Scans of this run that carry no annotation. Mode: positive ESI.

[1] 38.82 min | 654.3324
171.089:61 174.029:55 189.080:62 206.047:53 283.274:79 284.317:63 309.900:36 314.363:38 342.274:31 397.316:93 466.317:47 569.325:71 593.324:24 594.188:30 595.493:52 598.350:87 599.432:26 608.392:25 611.347:57 622.997:46 636.249:100 637.428:29

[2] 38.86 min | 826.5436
184.089:27 372.818:11 387.718:7 470.206:9 490.389:16 508.555:9 606.528:56 609.188:7 619.696:15 641.642:18 643.675:11 646.595:18 728.302:7 739.372:19 741.556:22 766.332:8 767.577:50 784.611:6 790.646:10 808.657:100 809.547:7 817.813:14

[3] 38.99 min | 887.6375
286.929:58 393.405:14 437.353:15 455.327:100 505.178:22 575.104:20 607.279:16 627.719:14 631.226:15 726.130:14 767.705:14 800.542:36 802.555:24 813.456:19 826.257:21 827.499:22 831.415:27 844.629:14 845.735:16 851.543:14 869.537:95 871.435:18

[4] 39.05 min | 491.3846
155.047:23 253.221:17 263.185:22 285.088:15 337.282:14 339.373:30 352.161:15 359.413:30 392.330:20 404.201:18 431.176:63 433.863:24 439.431:29 445.483:48 448.125:22 449.247:23 454.165:17 461.267:16 473.236:98 474.284:100 481.754:28 482.866:23

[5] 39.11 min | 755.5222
337.226:59 339.378:22 417.304:5 419.285:4 526.320:4 547.458:3 555.415:10 569.497:4 571.569:7 575.375:4 583.547:5 601.610:9 615.572:5 657.635:3 663.567:31 681.470:62 695.549:27 696.482:10 697.455:5 711.663:4 737.519:100 738.581:6

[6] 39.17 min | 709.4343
130.836:3 135.073:3 135.821:3 146.981:11 161.004:3 180.207:3 184.073:100 185.076:11 262.253:24 271.182:3 273.110:3 290.322:3 304.669:4 321.027:3 461.169:4 526.459:39 583.418:3 611.413:4 629.045:3 635.212:4 650.454:8

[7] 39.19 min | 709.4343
370.372:7 439.000:8 452.205:7 481.201:12 482.465:22 483.546:7 506.428:9 520.413:10 526.405:7 535.541:10 563.530:33 585.629:24 589.756:16 618.957:9 631.450:9 648.332:11 649.358:8 650.488:100 661.142:7 684.811:10 691.725:13 700.086:10

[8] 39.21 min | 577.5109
149.123:18 151.197:17 219.210:18 220.234:19 237.235:60 238.196:78 239.238:28 248.253:18 265.253:100 266.210:83 267.267:25 293.241:18 294.336:21 321.320:28 322.294:25 323.343:22 503.530:45 517.382:21 519.466:15 559.483:68 560.417:65 568.909:27

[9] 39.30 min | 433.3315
85.082:15 99.072:9 127.035:50 141.046:47 149.027:10 208.915:3 210.923:1 272.995:1 275.093:100 289.082:98 293.078:25 307.126:18 318.928:4 320.865:17 321.829:2 322.904:12 333.719:1 416.288:1

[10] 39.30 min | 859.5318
121.101:3 184.073:100 185.077:11 206.965:2 265.011:3 283.019:89 284.022:25 285.024:15 305.244:2 313.272:3 323.206:2 333.126:2 423.003:3 427.719:3 575.492:3 576.510:5 577.510:21 587.193:2 599.495:3 677.295:3 690.078:2 828.432:2

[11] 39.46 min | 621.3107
215.187:1 231.171:1 238.978:1 241.193:1 243.060:1 271.153:4 279.089:3 295.069:2 321.033:1 335.222:5 377.037:2 433.108:15 433.803:2 452.988:2 509.203:14 564.680:3 565.347:25 576.174:1 593.193:1 603.460:2 612.387:1 621.304:100

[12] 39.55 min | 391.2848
148.985:72 167.070:22 229.191:1 251.044:3 260.251:2 261.132:24 279.114:100 331.252:1 335.064:1 349.162:2 373.238:7 374.320:1

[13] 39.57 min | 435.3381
85.099:5 99.132:4 127.042:7 128.127:6 142.137:7 208.962:3 210.952:9 212.902:3 225.114:3 275.220:6 276.163:12 277.191:16 289.161:5 290.307:12 291.185:13 320.867:33 321.862:3 322.869:100 324.021:6 324.857:31 417.339:11 418.316:3

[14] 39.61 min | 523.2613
107.074:3 115.030:1 117.146:2 131.086:6 133.059:2 141.073:3 145.033:2 159.011:100 214.997:57 253.104:38 271.168:4 317.162:2 368.456:3 385.261:1 429.254:2 431.254:1 463.228:3 467.134:5 479.453:2 504.805:23 505.432:30 506.220:4

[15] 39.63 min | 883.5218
95.086:2 109.101:1 119.086:2 184.073:7 203.052:2 265.008:4 266.014:1 283.019:100 284.022:29 285.023:22 313.274:6 314.278:6 315.281:2 415.223:1 599.501:2 600.510:2 601.509:11 621.484:2 622.488:4 623.492:14 641.503:2 883.529:3

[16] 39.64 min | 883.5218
282.956:22 283.934:8 284.932:6 599.602:2 600.594:3 601.485:6 621.509:22 622.491:32 623.508:100 624.261:3 627.189:1 641.666:4 664.474:1 665.405:2 798.641:1 865.526:1

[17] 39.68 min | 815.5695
106.883:1 125.000:2 174.125:2 180.195:1 184.073:100 185.077:7 200.068:1 219.173:1 293.714:1 305.112:1 415.280:5 423.272:12 445.701:1 521.721:1 528.354:1 582.306:1 613.198:1 717.485:2 815.564:56

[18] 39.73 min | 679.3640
120.148:4 133.086:10 139.133:5 184.073:100 185.077:17 186.077:6 208.845:4 239.971:5 283.826:5 309.278:13 363.801:5 537.131:16 599.368:4 621.343:14 625.822:5

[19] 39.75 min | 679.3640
151.117:15 318.029:17 326.316:14 367.106:85 380.168:29 423.287:33 452.511:22 491.175:44 492.379:13 505.437:27 517.000:9 519.677:26 565.406:19 599.392:12 618.584:66 623.395:55 636.936:36 656.061:25 660.861:38 661.876:100 675.954:30

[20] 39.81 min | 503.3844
179.038:11 221.078:18 256.283:11 281.182:100 282.050:15 341.081:15 343.202:16 370.098:12 377.334:16 415.167:49 417.023:15 421.311:14 431.029:20 441.242:22 443.449:43 445.314:18 447.852:18 457.301:19 467.541:12 468.381:18 485.378:81 486.434:65

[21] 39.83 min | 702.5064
184.127:100 184.907:13 220.135:12 261.972:20 389.072:11 390.199:13 414.367:23 420.505:19 439.321:15 484.097:11 524.353:12 540.711:37 554.683:10 561.123:9 589.580:13 631.336:9 643.607:17 645.623:20 655.354:8 657.525:13 661.180:22 685.711:23

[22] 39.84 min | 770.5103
184.073:22 219.174:1 334.176:9 552.343:25 770.509:100

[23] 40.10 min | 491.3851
112.134:6 175.191:7 319.392:9 337.126:13 346.022:8 383.138:11 384.204:8 401.371:12 402.059:20 403.099:38 416.004:17 434.201:18 435.299:9 443.458:6 445.542:28 446.477:97 449.094:50 449.890:7 459.227:9 473.455:100 474.465:33 489.098:11

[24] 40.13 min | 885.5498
184.073:100 185.077:8 197.225:2 212.792:2 283.018:10 284.021:5 285.023:4 286.029:3 287.236:4 313.274:5 317.070:2 339.290:4 343.261:5 369.278:8 374.091:2 471.083:3 625.518:25 731.538:3 734.353:2

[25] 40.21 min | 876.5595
287.020:17 321.093:28 323.242:16 429.205:20 456.260:24 459.356:30 483.096:26 490.075:18 536.198:27 575.707:16 589.566:63 634.432:16 691.772:52 759.853:14 789.734:30 791.449:14 802.806:29 817.667:100 819.620:32 821.455:23 840.554:32 859.578:44

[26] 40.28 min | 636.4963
184.003:23 213.033:3 325.252:1 337.376:2 345.190:3 351.216:2 353.316:5 374.156:2 381.161:4 399.196:1 462.413:3 513.555:4 525.387:1 571.588:3 581.312:100 590.438:3 593.624:9 618.444:7

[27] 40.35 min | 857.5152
95.086:1 109.101:1 184.073:31 203.053:2 262.252:1 265.008:4 283.019:100 284.022:18 575.503:4 576.507:23 598.488:5 616.499:2

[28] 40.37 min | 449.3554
104.847:6 106.885:5 109.078:10 122.150:6 149.023:94 150.027:63 151.028:17 152.979:8 219.979:8 229.805:6 260.097:6 333.929:7 382.198:7 413.373:6 415.426:7 435.040:7 449.361:100

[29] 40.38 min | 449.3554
86.115:11 141.133:51 142.073:44 143.138:8 149.072:7 167.159:4 168.018:5 289.291:14 290.157:42 291.147:46 307.201:23 308.132:100 309.153:97 329.216:11 337.209:4 347.164:6 361.313:4 389.269:13 403.323:4 431.223:60 432.256:16 433.090:5

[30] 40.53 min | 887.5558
184.214:12 283.042:16 421.741:12 447.434:13 453.249:11 550.466:11 592.332:20 603.798:11 625.559:42 626.573:41 627.594:98 628.756:14 667.501:13 753.524:12 802.405:10 828.936:19 831.537:56 832.256:15 854.411:10 857.992:22 861.445:10 869.633:100

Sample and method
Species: Homo sapiens
Mass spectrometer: LTQ Orbitrap Velos
Run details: method: lipidomics LC-MS/MS, positive mode, C18 column, LTQ Orbitrap Velos; extract: MPLEx chloroform/methanol, organic phase (lipids); strain: Calu-3; material: cultured lung cells, lipid extract; treatment: pandemic H1N1 influenza virus (Cal04); time: 12 h
Data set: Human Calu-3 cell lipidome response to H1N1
